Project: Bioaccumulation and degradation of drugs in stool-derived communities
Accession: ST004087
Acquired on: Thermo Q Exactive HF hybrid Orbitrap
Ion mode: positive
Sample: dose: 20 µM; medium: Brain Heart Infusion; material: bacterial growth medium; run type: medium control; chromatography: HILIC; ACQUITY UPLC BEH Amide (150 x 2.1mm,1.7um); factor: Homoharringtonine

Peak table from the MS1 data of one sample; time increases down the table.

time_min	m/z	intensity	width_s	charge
2.14	67.5473	6.8e5	3	-
2.14	271.1896	6.6e5	3	-
2.14	364.2233	5.5e5	2	-
2.14	159.0918	5.3e5	2	-
2.14	67.5484	5.3e5	3	-
2.14	314.1789	4.9e5	4	-
2.14	279.1592	4.4e5	7	-
2.15	224.1757	2.4e6	3	-
2.15	297.1268	2.2e6	3	1
2.15	528.2487	1.7e6	2	-
2.15	344.1817	1.6e6	3	-
2.15	754.4495	8.1e5	2	-
2.15	118.0976	6.3e5	2	-
2.15	98.0716	6.0e5	2	-
2.15	275.1056	4.9e5	2	-
2.15	431.2323	4.9e5	6	-
2.15	408.2479	4.1e5	3	-
2.15	665.3064	3.9e5	3	-
2.16	294.1672	2.8e6	2	-
2.16	183.1128	2.0e6	2	-
2.16	235.1369	1.7e6	2	-
2.16	202.1551	1.4e6	2	-
2.16	649.3322	1.1e6	4	-
2.16	235.0578	1.1e6	2	-
2.16	114.0664	1.0e6	6	-
2.16	479.2865	7.4e5	3	-
2.16	273.1448	6.6e5	2	-
2.16	214.1071	6.6e5	3	-
2.16	396.2244	5.1e5	2	-
2.16	497.3447	4.8e5	4	-
2.16	271.1401	4.2e5	5	-
2.16	238.1552	3.4e5	8	-
2.16	266.1022	3.3e5	3	-
2.16	293.1721	3.8e6	2	-
2.16	257.1008	2.3e6	2	-
2.16	335.0437	1.4e6	3	-
2.16	117.1024	1.1e6	2	-
2.16	550.3354	9.9e5	2	1
2.16	673.4029	9.6e5	2	1
2.16	273.0746	9.3e5	2	-
